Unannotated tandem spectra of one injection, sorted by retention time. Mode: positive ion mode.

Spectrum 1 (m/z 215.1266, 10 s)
strong (>30%): 173.0949 215.1233 215.1274
medium (5-30%): 127.1160 131.0828 139.0174 154.9312 173.1246 173.1358 180.0676

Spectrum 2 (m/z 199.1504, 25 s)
strong (>30%): 158.0114 158.0150 199.1487
medium (5-30%): 98.9727 98.9769 111.1156 111.1230 140.0052 157.0946 158.0043

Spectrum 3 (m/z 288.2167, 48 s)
strong (>30%): 288.2133 288.2206
medium (5-30%): 85.0268 106.0905 229.1496 271.1855 271.2554 271.2600 271.2670 271.2717

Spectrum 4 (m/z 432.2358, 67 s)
strong (>30%): 415.2012 415.2070 415.2156 432.2346 432.2405
medium (5-30%): 119.0845 135.0823 415.1897 415.2502

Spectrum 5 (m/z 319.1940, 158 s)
strong (>30%): 319.1906 319.1956
weak (<5%): 84.0824

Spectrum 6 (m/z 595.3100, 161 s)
strong (>30%): 595.3031 595.3100 595.3169
medium (5-30%): 535.2775 577.4748
weak (<5%): 104.1063

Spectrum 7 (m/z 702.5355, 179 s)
strong (>30%): 702.5357
medium (5-30%): 640.8758 642.2823 642.2930 642.3038 642.3145 642.3253 685.5072

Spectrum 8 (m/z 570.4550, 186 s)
strong (>30%): 570.4521
medium (5-30%): 510.3177 553.4314
weak (<5%): 71.0887

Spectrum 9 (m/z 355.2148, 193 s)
strong (>30%): 295.1876 295.1924 295.1973 355.2160
medium (5-30%): 295.1827 296.1983

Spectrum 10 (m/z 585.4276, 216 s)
strong (>30%): 585.4266
medium (5-30%): 121.0211 567.4147

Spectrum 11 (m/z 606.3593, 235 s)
strong (>30%): 606.3519 606.3623
medium (5-30%): 546.3248 546.3546 547.3292
weak (<5%): 104.0963

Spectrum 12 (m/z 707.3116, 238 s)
strong (>30%): 647.2839 647.2983 647.3091 707.3115
medium (5-30%): 645.3120 647.2731

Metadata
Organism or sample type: Homo sapiens
Preparation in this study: Plasma lipid extraction; UPLC (ACQUITY H-Class) coupled to TripleTOF 5600 mass spectrometer.
Material: plasma
Study: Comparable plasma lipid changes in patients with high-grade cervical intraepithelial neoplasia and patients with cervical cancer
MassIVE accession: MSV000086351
